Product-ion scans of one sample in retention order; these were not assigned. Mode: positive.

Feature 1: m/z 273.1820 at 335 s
[107.0854] 34, [108.1239] 48, [118.0934] 49, [125.0581] 33, [136.0859] 13, [151.1503] 47, [160.1330] 22, [161.1243] 31, [169.0926] 11, [199.1613] 34, [207.1380] 30, [231.1443] 30, [233.1457] 27, [234.8507] 4, [236.2099] 33, [253.2179] 25, [256.1989] 22, [271.1642] 42, [271.2626] 34, [271.3019] 34, [273.1803] 100

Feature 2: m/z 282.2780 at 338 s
[83.0690] 6, [87.0614] 5, [119.0493] 6, [147.0772] 7, [157.9969] 5, [161.1396] 7, [165.0897] 6, [171.1383] 6, [189.8001] 8, [222.1707] 7, [225.0427] 6, [234.9576] 6, [239.1589] 5, [243.2297] 4, [252.2568] 17, [252.7669] 4, [253.2829] 5, [258.0405] 5, [261.2379] 6, [263.2007] 5, [264.2689] 6, [265.2508] 7, [265.2686] 6, [266.2836] 5, [280.1623] 8, [280.1947] 9, [280.2289] 6, [282.2779] 100

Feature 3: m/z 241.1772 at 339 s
[125.0916] 17, [126.9707] 22, [129.0514] 19, [137.0885] 15, [138.1230] 28, [139.0647] 22, [147.1134] 21, [165.1587] 17, [179.1782] 40, [190.1759] 15, [195.0956] 16, [195.1735] 16, [201.1042] 18, [203.1797] 17, [205.1834] 19, [206.1996] 22, [207.0120] 20, [207.1696] 46, [208.1792] 9, [212.1175] 15, [223.1031] 22, [223.1655] 19, [225.1471] 5, [225.2098] 16, [234.7349] 20, [239.0878] 43, [239.1249] 16, [241.1748] 100

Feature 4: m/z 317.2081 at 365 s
[106.0500] 58, [109.0989] 40, [118.0589] 26, [147.9790] 31, [151.1016] 45, [152.0621] 58, [165.8681] 36, [217.1884] 36, [238.1259] 42, [253.2070] 14, [271.2202] 40, [272.2143] 32, [273.1806] 36, [275.1216] 42, [277.1722] 43, [280.2357] 46, [281.3162] 21, [297.1834] 45, [298.2514] 38, [298.3132] 30, [299.1989] 100, [299.3120] 41, [299.7588] 19, [300.2002] 38, [314.2510] 30, [315.1754] 56, [315.2255] 48, [317.2043] 90

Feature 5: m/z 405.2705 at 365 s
[124.9915] 14, [142.9383] 15, [151.0502] 13, [164.9236] 8, [215.1021] 13, [257.8872] 6, [258.9942] 13, [259.1192] 9, [263.0490] 11, [267.2556] 13, [271.1088] 8, [277.1656] 7, [288.9213] 9, [305.1724] 6, [337.1786] 13, [339.1514] 20, [350.4302] 8, [359.3083] 11, [387.0476] 11, [400.0889] 12, [402.2814] 6, [403.2001] 14, [403.2534] 15, [403.2759] 10, [403.2932] 15, [405.2720] 100

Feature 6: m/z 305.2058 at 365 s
[147.0362] 8, [149.1944] 14, [163.0757] 9, [173.1255] 7, [195.0596] 9, [212.2568] 12, [219.1774] 13, [230.0897] 7, [235.1957] 4, [257.1717] 7, [261.2702] 5, [265.1708] 6, [265.2486] 9, [266.1408] 3, [269.0580] 5, [271.2465] 6, [286.2818] 10, [289.0465] 10, [303.1911] 11, [305.2097] 100

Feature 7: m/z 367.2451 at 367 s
[109.1010] 18, [116.1013] 10, [134.9901] 11, [135.1219] 19, [144.1138] 17, [173.1177] 15, [175.1426] 10, [179.1798] 14, [232.8543] 20, [233.1855] 10, [274.2606] 12, [287.7182] 4, [287.7519] 5, [299.1994] 22, [319.3343] 15, [327.1826] 15, [327.2140] 17, [329.1623] 12, [336.1780] 7, [345.2113] 12, [346.2142] 11, [348.9377] 15, [365.1475] 15, [365.2253] 46, [367.2464] 100

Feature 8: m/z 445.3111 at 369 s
[195.0501] 13, [205.9940] 8, [236.0940] 10, [239.1436] 13, [254.3104] 15, [256.2884] 11, [307.2279] 7, [338.2906] 10, [360.9628] 4, [380.2451] 7, [383.2784] 13, [386.1789] 12, [397.7436] 7, [400.1765] 6, [401.1606] 9, [402.1697] 8, [409.2252] 8, [410.0953] 6, [413.2249] 8, [420.1886] 9, [426.3429] 7, [427.2639] 6, [431.8137] 13, [439.2444] 9, [443.1909] 11, [443.2370] 10, [443.3333] 7, [445.3122] 100

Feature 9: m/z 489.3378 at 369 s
[119.0862] 15, [140.9110] 13, [147.0773] 19, [158.0546] 13, [227.2126] 18, [228.2042] 14, [233.2007] 20, [236.1536] 17, [241.1411] 16, [265.1774] 17, [275.1580] 15, [287.1581] 14, [297.2475] 17, [323.8422] 15, [325.1867] 15, [365.7810] 18, [383.1498] 15, [393.1959] 14, [408.1308] 13, [447.1845] 14, [466.9352] 14, [475.9149] 14, [486.3794] 26, [486.9369] 15, [487.0028] 15, [487.2647] 20, [487.3763] 20, [489.3396] 100

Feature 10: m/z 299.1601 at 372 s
[90.9195] 13, [95.0844] 9, [97.0821] 11, [152.9231] 8, [181.1165] 9, [192.1822] 9, [209.1894] 18, [219.2082] 10, [223.2073] 9, [226.1578] 12, [246.2250] 10, [257.2520] 16, [257.2771] 11, [259.1224] 9, [263.9472] 8, [268.8915] 9, [274.1387] 12, [276.2551] 9, [281.2428] 12, [281.3095] 7, [282.2856] 18, [283.2409] 13, [284.2582] 8, [287.1851] 8, [289.1412] 10, [297.1559] 11, [297.2408] 32, [299.1607] 100

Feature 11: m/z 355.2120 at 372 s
[87.9458] 28, [106.0480] 22, [107.0701] 100, [108.0744] 16, [169.2016] 28, [187.0246] 17, [213.2147] 21, [217.1415] 23, [250.2199] 21, [253.9265] 20, [259.0872] 30, [275.2571] 95, [278.0676] 25, [287.1547] 21, [291.2637] 27, [299.1602] 24, [299.2043] 27, [299.9380] 24, [308.2013] 19, [309.2084] 25, [309.2679] 23, [313.1758] 23, [331.2044] 36, [333.3122] 18, [338.3455] 25, [353.2632] 30, [353.3461] 21, [355.2079] 22

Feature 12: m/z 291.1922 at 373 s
[118.9472] 20, [131.0784] 17, [136.1510] 8, [157.9744] 18, [157.9995] 8, [188.1558] 16, [203.1075] 17, [235.1682] 17, [249.1819] 12, [251.1999] 17, [289.1804] 16, [289.1890] 21, [289.2968] 13, [291.1941] 100

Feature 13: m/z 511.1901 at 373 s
[109.0490] 11, [142.9367] 22, [180.1722] 13, [194.0074] 9, [226.1727] 12, [227.2005] 10, [393.1957] 11, [410.0750] 10, [429.1252] 11, [441.2528] 13, [443.2048] 100, [443.2577] 24, [444.2035] 38, [445.2093] 13, [446.2168] 11, [462.2931] 15, [483.2501] 10, [485.2823] 14, [506.2960] 11, [507.2951] 12, [507.6672] 9, [507.9408] 11, [508.1562] 11, [508.2863] 11, [508.9326] 19, [509.1796] 12, [509.3023] 17, [509.6154] 13

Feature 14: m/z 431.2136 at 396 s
[124.9915] 6, [186.1301] 8, [199.1756] 7, [209.8886] 9, [224.9323] 6, [226.9471] 8, [228.2157] 6, [232.1260] 8, [239.0823] 12, [252.2515] 6, [269.1461] 8, [289.1649] 6, [307.6704] 6, [353.3086] 7, [355.2867] 6, [359.0217] 6, [364.1384] 7, [365.1797] 6, [370.3515] 6, [380.2476] 19, [380.7457] 13, [398.2358] 6, [415.2624] 6, [428.3070] 8, [429.2215] 7, [429.2477] 8, [429.3172] 16, [431.2154] 100

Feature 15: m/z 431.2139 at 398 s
[129.1373] 7, [138.0549] 7, [151.0305] 6, [177.1156] 8, [181.0735] 6, [208.1763] 7, [210.1136] 7, [226.9466] 8, [227.2067] 6, [239.0859] 6, [299.2006] 6, [307.6736] 10, [310.2660] 8, [319.2274] 6, [325.3228] 7, [357.2436] 7, [380.2494] 9, [380.7459] 8, [381.2411] 9, [394.7441] 6, [412.3349] 6, [415.2053] 8, [428.2061] 8, [429.2301] 9, [429.2577] 8, [429.3128] 14, [429.3766] 12, [431.2133] 100

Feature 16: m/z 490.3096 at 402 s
[198.1345] 9, [221.0918] 9, [227.1972] 9, [259.1633] 11, [265.1509] 10, [276.1521] 11, [277.0822] 9, [283.1628] 7, [291.1239] 9, [301.1693] 8, [307.2685] 7, [309.2289] 8, [353.1742] 14, [365.6548] 9, [370.2973] 8, [389.2978] 8, [395.7211] 11, [415.2657] 8, [415.3955] 10, [425.1839] 8, [441.2898] 9, [487.2841] 8, [487.3610] 10, [487.9115] 13, [487.9730] 8, [488.2957] 20, [488.7955] 11, [490.3069] 100

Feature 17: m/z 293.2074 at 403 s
[99.9763] 13, [101.0598] 14, [105.0664] 9, [133.0982] 9, [158.8185] 15, [173.0652] 7, [179.8383] 13, [181.0492] 15, [187.1524] 12, [194.0906] 10, [209.0934] 7, [223.1804] 13, [234.1620] 19, [241.1297] 14, [247.9299] 8, [250.1756] 9, [251.1052] 10, [255.2219] 7, [263.2296] 7, [271.1742] 11, [273.2232] 8, [274.2144] 14, [275.2172] 12, [291.1188] 9, [291.1616] 18, [291.1888] 15, [291.2364] 20, [293.2068] 100

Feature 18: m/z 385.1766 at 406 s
[149.0973] 8, [153.0553] 6, [187.1607] 6, [190.9701] 6, [199.1307] 7, [253.8377] 10, [259.9176] 8, [269.2670] 8, [271.1658] 35, [272.1752] 6, [311.1013] 6, [319.2242] 6, [321.2793] 7, [322.3004] 10, [329.1973] 6, [333.7049] 9, [337.0801] 7, [343.2138] 6, [346.7774] 7, [358.3433] 7, [365.8458] 6, [378.4001] 7, [382.2621] 6, [382.3399] 7, [383.1265] 7, [383.1843] 88, [383.2805] 13, [385.1801] 100

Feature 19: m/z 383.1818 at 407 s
[142.9407] 3, [200.0699] 4, [256.0622] 4, [257.0983] 3, [269.2408] 4, [271.1662] 6, [271.3153] 4, [283.9763] 4, [285.0439] 3, [301.2942] 3, [308.8585] 5, [310.2803] 3, [315.1890] 7, [317.1720] 4, [323.2193] 5, [324.2721] 4, [329.2658] 4, [341.2062] 7, [341.3652] 3, [344.2025] 3, [359.2254] 4, [377.2394] 4, [380.2451] 9, [380.2878] 4, [380.7416] 6, [381.2508] 4, [381.3092] 3, [383.1844] 100

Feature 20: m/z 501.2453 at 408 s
[91.0942] 9, [117.9876] 8, [142.9383] 8, [165.0514] 9, [206.7660] 8, [209.1137] 8, [255.2507] 9, [269.1004] 11, [284.2816] 10, [307.2551] 10, [377.2626] 8, [383.2004] 9, [415.3962] 8, [421.2867] 10, [422.2840] 12, [433.1889] 9, [457.2319] 14, [465.7961] 9, [480.2884] 9, [481.2747] 8, [495.5874] 10, [497.8141] 9, [498.0406] 12, [498.4114] 19, [498.7782] 12, [499.2946] 10, [499.3899] 8, [501.2463] 100

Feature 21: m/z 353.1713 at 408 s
[99.0471] 9, [117.0706] 13, [141.1072] 14, [171.2009] 9, [199.1503] 11, [220.9473] 6, [233.1126] 11, [243.0374] 12, [283.1552] 11, [284.1709] 7, [305.2524] 6, [306.2581] 9, [312.1482] 5, [315.1478] 10, [315.1857] 11, [331.2986] 3, [333.3013] 7, [336.3715] 5, [338.3235] 8, [349.3134] 11, [350.2402] 11, [350.2661] 7, [351.1982] 11, [351.2659] 11, [353.1748] 100

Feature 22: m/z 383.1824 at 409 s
[132.0989] 2, [142.9366] 3, [250.2638] 2, [253.1404] 3, [271.1676] 3, [281.1892] 3, [289.8115] 2, [291.1582] 4, [299.0629] 3, [302.7744] 3, [312.0038] 2, [316.1235] 2, [316.1872] 3, [317.1733] 3, [317.2037] 2, [319.2168] 2, [320.2951] 2, [335.8421] 3, [336.3384] 3, [341.2155] 3, [357.2173] 2, [363.2614] 2, [370.0181] 3, [371.1599] 3, [380.3845] 4, [381.3128] 3, [381.3517] 3, [383.1835] 100

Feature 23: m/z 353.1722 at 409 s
[125.1339] 11, [131.0464] 7, [135.0571] 8, [165.1050] 13, [212.0131] 9, [227.1944] 7, [247.2096] 9, [251.1398] 9, [279.8958] 12, [284.1674] 11, [292.2018] 9, [294.1203] 10, [295.2170] 7, [306.2440] 7, [311.1641] 8, [313.2927] 7, [315.2818] 8, [317.2037] 8, [328.1650] 8, [331.2947] 7, [332.3085] 13, [346.9439] 10, [347.0848] 10, [350.2741] 17, [351.1750] 8, [351.2091] 8, [351.2718] 14, [353.1709] 100

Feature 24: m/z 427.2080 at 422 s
[136.0723] 3, [142.9378] 5, [144.9251] 2, [171.1438] 2, [176.1161] 2, [212.1034] 2, [212.2077] 2, [215.7626] 2, [246.1285] 2, [256.2282] 2, [266.0632] 2, [308.7435] 3, [321.1619] 2, [336.3098] 2, [352.7669] 2, [379.6753] 2, [380.6648] 2, [384.4447] 1, [385.1823] 2, [385.2412] 2, [419.0312] 3, [421.8961] 2, [424.2951] 2, [425.2165] 14, [425.2877] 3, [427.2109] 100

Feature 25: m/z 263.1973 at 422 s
[261.1290] 20, [263.1985] 100

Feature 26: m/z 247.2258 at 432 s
[103.0807] 19, [132.0991] 27, [139.1142] 18, [147.1148] 9, [173.1571] 13, [189.1647] 17, [190.0225] 3, [203.1361] 10, [217.1651] 21, [229.2154] 100, [229.8122] 6, [230.2264] 21, [245.1863] 23, [247.2259] 17

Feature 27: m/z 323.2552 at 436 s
[131.0898] 11, [143.0786] 11, [161.8959] 6, [165.0974] 7, [210.8267] 11, [226.8527] 5, [234.1955] 9, [241.1019] 8, [243.8322] 9, [258.3156] 4, [263.2103] 12, [264.1379] 6, [267.2263] 10, [267.7634] 13, [277.8883] 12, [304.2204] 12, [316.2687] 11, [320.3629] 5, [321.2434] 16, [323.2547] 100

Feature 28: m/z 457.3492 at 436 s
[126.0909] 20, [184.8885] 24, [219.1167] 12, [225.0516] 20, [229.2210] 20, [296.2610] 25, [319.2275] 26, [323.1977] 47, [340.2407] 25, [347.2508] 30, [369.2377] 14, [391.1855] 20, [397.3228] 25, [416.5124] 33, [421.2498] 29, [428.2969] 21, [439.3526] 23, [441.2403] 19, [442.4326] 6, [455.1445] 12, [455.1743] 27, [455.2974] 17, [455.7732] 15, [457.3513] 100

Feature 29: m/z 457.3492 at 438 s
[163.1570] 93, [190.9646] 87, [218.9342] 100, [219.1345] 42, [221.0833] 98, [225.2219] 67, [252.1472] 47, [257.2356] 85, [260.7267] 43, [284.2548] 88, [311.9161] 48, [314.2404] 67, [320.8655] 60, [323.2014] 93, [323.2514] 62, [341.0858] 62, [368.2632] 45, [371.3058] 45, [378.2141] 68, [397.3189] 50, [399.6714] 58, [409.3016] 58, [413.2086] 70, [418.6884] 48, [419.8866] 43, [441.3658] 70, [455.1830] 53, [455.2891] 50

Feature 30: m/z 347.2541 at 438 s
[117.0684] 12, [172.0509] 10, [177.8953] 7, [183.1364] 11, [294.6874] 14, [301.2112] 11, [329.0311] 9, [333.3122] 8, [338.0234] 5, [343.0182] 6, [345.2445] 11, [347.2568] 100

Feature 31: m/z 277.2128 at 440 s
[110.0823] 30, [123.0653] 25, [139.8804] 20, [141.9762] 27, [162.0226] 25, [193.9715] 25, [216.1249] 38, [218.8841] 32, [219.1993] 19, [243.2080] 45, [275.1183] 20, [275.1843] 22, [277.2115] 100

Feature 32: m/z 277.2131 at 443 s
[82.9458] 3, [111.0849] 5, [121.0666] 7, [123.1206] 7, [150.0222] 7, [150.8938] 7, [163.0071] 7, [185.8235] 8, [196.9377] 4, [217.0653] 8, [221.1249] 6, [237.2178] 9, [238.2212] 5, [262.2943] 9, [265.8812] 6, [274.8973] 3, [275.1217] 9, [275.1944] 6, [277.2146] 100

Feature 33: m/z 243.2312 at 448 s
[111.0827] 7, [112.0244] 18, [113.0611] 13, [117.0920] 42, [131.0988] 13, [135.1056] 18, [139.1163] 11, [149.1336] 15, [153.1315] 12, [160.0776] 7, [171.1330] 15, [187.1632] 11, [189.0413] 4, [201.1945] 13, [205.1976] 13, [208.1705] 17, [223.1358] 13, [223.2061] 16, [243.2315] 100

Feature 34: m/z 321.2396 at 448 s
[98.9956] 4, [99.0807] 3, [107.0834] 4, [110.0488] 4, [115.8719] 3, [139.0788] 3, [147.9691] 4, [153.0946] 3, [179.1317] 3, [231.0839] 2, [235.1711] 3, [242.1846] 3, [277.2189] 10, [278.1702] 3, [281.9372] 3, [313.8098] 2, [317.2037] 3, [317.6611] 2, [318.8612] 4, [319.0958] 3, [319.1551] 3, [319.2253] 8, [319.2601] 3, [321.2398] 100

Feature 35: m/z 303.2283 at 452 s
[84.9149] 18, [93.0670] 18, [98.0709] 25, [110.9715] 16, [113.0569] 20, [137.1328] 19, [142.1728] 29, [152.0571] 22, [163.1467] 27, [164.8697] 22, [189.9371] 26, [208.1245] 20, [213.1506] 12, [237.2207] 17, [243.2279] 15, [244.2332] 20, [260.8422] 16, [261.1734] 16, [261.2216] 15, [261.2474] 22, [283.2616] 20, [287.2354] 14, [299.1764] 16, [300.1997] 15, [301.1241] 22, [301.1769] 15, [301.2179] 28, [303.2269] 100

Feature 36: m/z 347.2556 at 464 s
[123.1139] 3, [146.8625] 4, [181.7787] 3, [192.2263] 2, [193.9050] 4, [198.8948] 3, [201.9492] 4, [210.1684] 2, [218.7664] 2, [227.2666] 2, [245.2391] 2, [257.8904] 2, [273.0655] 2, [273.2299] 4, [277.9713] 3, [279.9426] 3, [301.2129] 3, [304.2240] 4, [304.2517] 3, [308.0720] 4, [311.7123] 4, [314.6816] 3, [320.2918] 3, [321.2222] 2, [323.1370] 2, [345.2348] 11, [345.7552] 3, [347.2549] 100

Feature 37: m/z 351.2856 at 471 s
[122.1045] 7, [128.1373] 5, [152.0817] 8, [159.9870] 5, [164.1372] 9, [165.1255] 5, [170.0517] 5, [232.8785] 6, [254.2277] 7, [263.2365] 6, [264.2414] 8, [275.2403] 4, [275.2800] 6, [294.2911] 5, [303.2560] 5, [309.2257] 6, [310.2451] 5, [331.1825] 8, [331.3008] 10, [347.1405] 5, [347.2629] 5, [349.1495] 5, [349.2697] 20, [351.2852] 100

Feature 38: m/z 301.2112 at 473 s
[98.0631] 11, [109.0988] 16, [117.0705] 11, [121.0971] 12, [140.1512] 15, [145.0998] 15, [149.0947] 13, [163.1467] 16, [164.9235] 13, [171.0992] 12, [175.1504] 23, [183.1105] 12, [187.1415] 11, [188.1366] 16, [193.1877] 13, [205.1292] 15, [235.8095] 16, [240.2466] 13, [243.2141] 12, [247.1689] 14, [258.2452] 27, [259.2467] 12, [273.1476] 13, [276.2609] 12, [299.1077] 16, [299.1662] 14, [299.2041] 13, [301.2115] 100

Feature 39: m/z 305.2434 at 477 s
[163.1166] 15, [195.1374] 18, [203.1785] 14, [228.9379] 23, [241.2039] 7, [247.1388] 23, [263.1587] 18, [289.1615] 15, [303.1695] 14, [303.3081] 16, [305.2425] 100

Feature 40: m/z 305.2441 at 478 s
[191.8486] 23, [235.0860] 18, [275.0953] 10, [285.1886] 10, [298.1107] 18, [305.2446] 100

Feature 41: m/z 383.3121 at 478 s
[111.1248] 5, [151.1066] 5, [152.9938] 6, [173.1335] 7, [176.9834] 8, [183.1284] 5, [186.0868] 6, [191.0417] 9, [208.1708] 7, [223.0945] 5, [227.9784] 4, [228.0565] 5, [229.2604] 10, [248.0524] 5, [279.3137] 4, [321.3199] 7, [323.2373] 5, [338.2102] 5, [338.3427] 20, [339.3423] 5, [340.1823] 7, [356.2554] 5, [362.2080] 6, [366.3714] 7, [367.3435] 5, [381.2963] 8, [381.3256] 6, [383.3120] 100

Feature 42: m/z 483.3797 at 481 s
[211.1274] 6, [222.0254] 6, [233.9825] 6, [319.0428] 7, [340.7073] 4, [373.2346] 7, [373.2457] 8, [390.6977] 5, [399.1022] 6, [400.2163] 4, [415.9968] 7, [436.7826] 8, [438.2896] 6, [448.7605] 6, [457.4405] 9, [460.7754] 8, [461.9767] 4, [464.8559] 7, [468.2951] 9, [478.1318] 5, [479.5777] 4, [479.6954] 6, [480.3364] 8, [480.5589] 4, [480.8556] 7, [481.3635] 64, [481.8076] 6, [483.3763] 100

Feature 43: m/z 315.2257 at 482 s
[110.1011] 6, [110.1199] 1, [139.1587] 7, [144.1615] 7, [167.1341] 6, [201.8784] 5, [204.0532] 7, [206.2025] 4, [236.2438] 6, [264.1153] 7, [271.2738] 11, [272.2677] 21, [273.2616] 6, [275.2041] 4, [276.1194] 4, [277.2163] 11, [281.2994] 6, [289.0599] 5, [290.0150] 5, [290.2726] 7, [290.8833] 4, [306.3521] 9, [313.1957] 8, [313.2884] 7, [313.3166] 8, [315.2269] 100

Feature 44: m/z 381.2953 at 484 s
[142.9907] 14, [222.2005] 11, [226.9488] 17, [239.7689] 13, [250.2168] 11, [254.3137] 10, [274.1916] 12, [287.3100] 15, [292.8226] 6, [315.2244] 27, [316.7647] 7, [317.2360] 11, [341.1925] 10, [349.6968] 8, [376.4012] 10, [379.2097] 6, [379.4268] 6, [381.2984] 100

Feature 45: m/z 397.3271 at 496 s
[204.8788] 1, [207.1700] 2, [227.8103] 1, [263.1139] 1, [269.1367] 3, [273.1184] 4, [305.2458] 2, [307.1927] 3, [309.8075] 2, [315.2083] 5, [319.2743] 3, [322.2650] 3, [327.2253] 3, [329.2409] 3, [354.7696] 2, [377.4215] 3, [379.2953] 3, [391.8163] 2, [395.1959] 2, [395.2275] 3, [395.7064] 3, [397.3284] 100

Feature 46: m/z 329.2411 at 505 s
[187.8308] 9, [207.1179] 6, [218.1689] 8, [246.2215] 8, [265.2029] 7, [267.2781] 7, [268.2697] 9, [285.2747] 7, [286.2798] 7, [287.2960] 7, [288.7010] 3, [291.2260] 7, [326.1057] 6, [329.2424] 100

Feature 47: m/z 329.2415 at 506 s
[103.0907] 3, [125.0916] 12, [168.1391] 17, [177.1580] 12, [250.0246] 9, [253.0296] 4, [268.2781] 9, [285.2790] 12, [286.2797] 11, [286.9556] 12, [287.2759] 8, [327.2175] 8, [327.2643] 12, [329.2455] 100

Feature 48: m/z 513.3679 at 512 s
[115.1147] 36, [128.9519] 31, [167.0672] 29, [173.1542] 37, [174.1535] 39, [185.1326] 46, [214.1560] 50, [215.1632] 41, [223.0942] 37, [226.9455] 34, [258.2451] 53, [272.1977] 51, [311.2218] 41, [331.2078] 43, [371.2442] 34, [400.9051] 31, [429.2941] 34, [445.3089] 57, [469.3117] 33, [477.8398] 41, [485.3391] 35, [495.4497] 39, [510.0600] 51, [510.3437] 64, [510.8424] 61, [511.3493] 76, [511.8519] 77, [513.3602] 100

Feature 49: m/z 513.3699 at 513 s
[128.9543] 9, [139.9063] 12, [153.0553] 9, [214.1501] 14, [226.9426] 18, [231.1930] 9, [233.1794] 10, [234.0677] 12, [289.2292] 10, [300.8141] 9, [302.3349] 9, [311.2135] 14, [339.2320] 11, [371.2406] 9, [373.2567] 10, [387.2003] 9, [413.0589] 10, [421.8260] 12, [427.2925] 10, [437.5190] 9, [442.3280] 9, [447.3106] 9, [501.3819] 11, [510.3478] 69, [510.4904] 13, [510.8416] 100, [511.3461] 12, [511.8495] 33

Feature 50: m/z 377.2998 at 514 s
[145.1022] 3, [195.0568] 20, [226.9486] 15, [238.9066] 15, [277.1456] 16, [338.0929] 17, [373.8991] 21, [374.2186] 14, [375.1720] 18, [375.2657] 20, [377.3019] 100

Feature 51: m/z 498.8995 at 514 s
[127.8469] 24, [184.8858] 15, [205.1208] 17, [221.2224] 14, [226.9510] 100, [227.9692] 13, [250.2576] 19, [294.9299] 14, [296.0350] 11, [320.8762] 18, [331.2080] 15, [337.2517] 14, [352.2021] 20, [355.2604] 12, [362.9313] 32, [367.3433] 20, [371.2406] 15, [410.9299] 12, [419.7153] 12, [430.8983] 18, [434.1203] 17, [439.4320] 15, [455.1277] 13, [496.3444] 14, [496.8110] 10, [497.3018] 23, [497.3571] 12

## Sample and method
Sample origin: Homo sapiens
MS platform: maXis
Preparation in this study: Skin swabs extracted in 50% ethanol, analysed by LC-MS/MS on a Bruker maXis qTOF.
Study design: Skin swab samples were collected from 17 facial spots of one volunteer every day for 10 days to map the skin surface chemistry over time. Beauty products used by the subject were also analysed to relate skin molecules to product exposure.
Time: day 10
Material: facial skin swab
Data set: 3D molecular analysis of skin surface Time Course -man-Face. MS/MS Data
